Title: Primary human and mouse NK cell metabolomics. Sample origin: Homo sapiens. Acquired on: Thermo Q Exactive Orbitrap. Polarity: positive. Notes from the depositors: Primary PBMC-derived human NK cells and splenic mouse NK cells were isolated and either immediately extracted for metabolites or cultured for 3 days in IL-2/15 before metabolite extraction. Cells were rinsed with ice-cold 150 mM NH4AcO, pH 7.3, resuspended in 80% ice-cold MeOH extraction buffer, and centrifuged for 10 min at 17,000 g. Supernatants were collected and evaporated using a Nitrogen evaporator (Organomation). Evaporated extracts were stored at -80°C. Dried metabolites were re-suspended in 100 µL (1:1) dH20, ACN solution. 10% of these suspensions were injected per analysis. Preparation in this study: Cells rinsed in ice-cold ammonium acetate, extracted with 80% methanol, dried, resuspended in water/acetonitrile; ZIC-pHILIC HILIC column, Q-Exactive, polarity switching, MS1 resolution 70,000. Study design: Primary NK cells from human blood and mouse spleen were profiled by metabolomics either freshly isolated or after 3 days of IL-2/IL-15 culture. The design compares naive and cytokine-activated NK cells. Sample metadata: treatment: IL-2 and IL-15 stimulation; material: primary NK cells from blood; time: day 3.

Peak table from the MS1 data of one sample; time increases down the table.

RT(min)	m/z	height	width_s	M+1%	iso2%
5.46	364.344	7.4e3	26	-	-
5.46	232.043	6.4e3	19	-	-
5.46	213.111	5.7e3	13	-	-
5.51	162.050	1.2e5	19	-	-
5.51	88.040	9.3e4	10	-	-
5.51	130.086	6.5e4	26	-	-
5.51	273.105	4.3e4	26	-	-
5.51	272.074	4.2e4	16	-	-
5.51	182.084	3.7e4	176	-	-
5.51	500.295	3.1e4	16	-	-
5.51	455.420	3.1e4	13	-	-
5.51	373.137	2.8e4	16	-	-
5.51	250.091	2.7e4	16	-	-
5.51	119.084	2.7e4	16	-	-
5.51	503.404	2.6e4	13	-	-
5.51	301.110	2.2e4	13	-	-
5.51	96.081	2.0e4	16	-	-
5.51	356.217	1.8e4	13	-	-
5.51	190.012	1.5e4	16	-	-
5.51	152.070	1.3e4	23	-	-
5.51	188.054	1.1e4	16	-	-
5.51	544.494	9.5e3	46	-	-
5.51	198.123	9.0e3	32	-	-
5.51	295.128	8.9e3	13	-	-
5.51	244.133	7.5e3	13	-	-
5.51	373.125	6.9e3	13	-	-
5.57	278.123	1.1e5	13	10	-
5.57	124.087	9.6e4	49	-	-
5.57	166.072	8.4e4	16	-	-
5.57	260.112	7.2e4	13	-	-
5.57	222.097	4.1e4	20	-	-
5.57	192.087	2.5e4	20	-	-
5.57	222.108	1.5e4	16	-	-
5.57	202.043	1.2e4	13	-	-
5.57	114.119	8.8e3	23	-	-
5.62	127.050	7.9e4	13	-	-
5.62	158.045	3.0e4	13	-	-
5.62	113.108	1.3e4	23	-	-
5.62	113.109	1.3e4	32	-	-
5.62	98.097	1.1e4	74	-	-
5.67	116.065	9.3e4	13	-	-
5.67	116.063	6.0e4	13	-	-
5.67	116.079	4.1e4	20	-	-
5.67	292.035	2.5e4	32	-	-
5.67	260.052	1.0e4	16	-	-
5.67	90.055	9.1e3	42	-	-
5.73	160.034	1.0e5	16	-	-
5.73	128.953	7.0e4	19	-	-
5.73	116.057	3.4e4	23	-	-
5.73	371.121	2.2e4	13	-	-
5.73	211.094	1.7e4	16	-	-
5.73	455.166	1.7e4	16	-	-
5.73	194.048	9.5e3	26	-	-
5.78	138.052	1.1e5	20	-	-
5.78	175.057	4.4e4	16	-	-
5.78	501.388	4.0e4	20	37	-
5.78	219.097	2.8e4	23	-	-
5.78	203.139	2.7e4	19	-	-
5.78	498.280	2.3e4	16	-	-
5.78	442.276	2.0e4	16	-	-
5.78	260.091	1.3e4	16	-	-
5.78	294.032	1.1e4	29	-	-
5.78	116.962	1.0e4	49	-	-
5.78	124.040	9.8e3	35	-	-
5.78	305.133	9.3e3	19	-	-
5.78	815.238	8.0e3	23	-	-
5.84	327.158	1.0e5	23	13	-
5.84	109.076	1.6e4	49	-	-
5.84	143.106	1.2e4	149	-	-
5.84	131.107	1.1e4	130	-	-
5.84	125.038	1.0e4	71	-	-
5.84	420.319	8.5e3	33	-	-
5.89	445.164	6.8e4	52	23	-
5.89	116.083	4.1e4	20	-	-
5.89	91.054	3.9e4	13	-	-
5.89	271.237	2.6e4	13	-	-
5.89	141.113	1.5e4	77	-	-
5.89	283.132	1.5e4	20	-	-
5.89	231.134	1.3e4	68	-	-
5.89	211.105	1.3e4	13	-	-
5.89	369.022	1.1e4	266	-	-
5.89	105.070	7.0e3	65	-	-
5.94	158.092	9.7e4	19	-	-
5.94	189.123	5.0e4	19	-	-
5.94	212.188	2.2e4	42	-	-
5.94	319.905	2.0e4	13	-	-
5.94	220.037	2.0e4	13	-	-
5.94	242.018	1.5e4	16	-	-
5.94	640.187	1.5e4	16	-	-
5.94	327.116	1.4e4	16	-	-
5.94	108.081	1.0e4	26	-	-
5.94	183.101	8.1e3	23	-	-
5.94	142.122	8.0e3	32	-	-
5.94	96.089	7.2e3	68	-	-
5.99	333.168	1.1e5	13	-	-
5.99	366.115	8.2e4	16	-	-
5.99	437.132	7.9e4	19	18	-
5.99	240.095	5.7e4	19	-	-
5.99	429.100	5.5e4	16	-	-
5.99	137.060	5.1e4	16	-	-
5.99	218.113	4.8e4	19	-	-
5.99	103.054	4.1e4	16	-	-
5.99	183.078	3.9e4	19	-	-
5.99	215.175	3.7e4	23	-	-
5.99	173.092	3.6e4	19	-	-
5.99	95.050	3.2e4	16	-	-
5.99	632.154	2.8e4	13	-	-
5.99	109.065	2.7e4	19	-	-
5.99	266.039	2.3e4	19	-	-
5.99	112.116	2.0e4	22	-	-
5.99	97.992	2.0e4	100	-	-
5.99	229.154	1.8e4	19	-	-
5.99	119.086	1.5e4	70	-	-
5.99	261.054	1.2e4	16	-	-
5.99	251.123	1.1e4	39	-	-
5.99	151.112	1.1e4	61	-	-
5.99	201.087	7.8e3	23	-	-
6.05	248.026	4.1e4	16	-	-
6.05	212.080	4.1e4	145	-	-
6.05	244.057	3.1e4	16	-	-
6.05	786.162	2.7e4	9	-	-
6.05	245.076	2.3e4	19	-	-
6.05	143.081	1.9e4	26	-	-
6.05	242.115	1.6e4	29	-	-
6.05	288.202	1.5e4	16	-	-
6.05	122.096	1.2e4	26	-	-
6.05	128.107	1.2e4	29	-	-
6.05	113.060	8.6e3	32	-	-
6.05	901.134	8.4e3	32	-	-
6.10	233.063	5.4e4	16	22	-
6.10	274.139	3.2e4	16	-	-
6.10	423.182	2.4e4	45	-	-
6.10	144.993	2.3e4	39	-	-
6.10	257.222	2.3e4	13	-	-
6.10	346.110	1.9e4	35	-	-
6.10	148.097	1.8e4	20	-	-
6.10	134.081	1.4e4	16	-	-
6.10	112.075	1.2e4	16	-	-
6.10	189.087	1.2e4	22	-	-
6.10	173.117	1.2e4	29	-	-
6.10	259.089	1.1e4	16	-	-
6.16	224.112	5.5e4	20	-	-
6.16	206.102	5.3e4	16	-	-
6.16	164.067	3.5e4	42	-	-
6.16	166.975	1.5e4	20	-	-
6.16	139.018	1.4e4	26	-	-
6.16	353.265	1.1e4	29	-	-
6.16	203.102	1.0e4	36	-	-
6.21	128.954	1.0e5	20	-	-
6.21	123.040	6.2e4	81	-	-
6.21	263.123	3.1e4	23	-	-
6.21	212.033	2.9e4	20	-	-
6.21	112.108	1.8e4	32	-	-
6.21	144.927	1.5e4	17	-	-
6.21	201.123	1.2e4	36	-	-
6.27	148.043	4.8e4	16	-	-
6.27	277.089	3.5e4	23	-	-
6.27	274.092	3.5e4	16	-	-
6.27	243.108	2.0e4	20	-	-
6.27	216.066	1.3e4	48	-	-
6.27	117.091	8.4e3	29	-	-
6.27	250.177	7.7e3	20	-	-
6.27	156.990	6.7e3	20	-	-
6.27	149.132	6.4e3	17	-	-
6.32	74.024	1.2e5	13	-	-
6.32	328.105	1.2e5	13	-	-
6.32	75.027	9.2e4	13	-	-
6.32	204.009	6.6e4	13	-	-
6.32	167.053	5.7e4	13	-	-
6.32	249.108	5.0e4	13	-	-
6.32	421.104	4.7e4	13	-	-
6.32	124.037	4.5e4	13	-	-
6.32	314.084	3.0e4	13	-	-
6.32	82.014	2.8e4	74	-	-
6.32	377.140	2.7e4	13	-	-
6.32	310.095	2.6e4	13	-	-
6.32	229.049	1.4e4	13	-	-
6.32	196.080	1.1e4	71	-	-
6.32	195.123	1.1e4	26	-	-
6.32	238.071	9.9e3	20	-	-
6.32	167.107	9.0e3	29	-	-
6.32	536.164	7.3e3	32	-	-
6.38	250.092	8.3e4	19	-	-
6.38	175.108	7.2e4	23	-	-
6.38	147.022	5.8e4	23	-	-
6.38	362.155	3.6e4	16	-	-
6.38	245.113	3.5e4	13	-	-
6.38	402.147	3.4e4	13	-	-
6.38	166.046	2.9e4	13	-	-
6.38	405.198	2.9e4	39	-	-
6.38	197.090	2.0e4	13	-	-
6.38	344.144	1.8e4	13	-	-
6.38	190.050	1.3e4	36	-	-
6.38	382.170	1.3e4	16	-	-
6.38	205.180	8.8e3	23	-	-
6.38	177.054	8.5e3	94	-	-
6.43	127.039	1.0e5	13	-	-
6.43	385.128	6.3e4	16	-	-
6.43	112.109	1.6e4	19	-	-
6.43	261.121	1.6e4	19	-	-
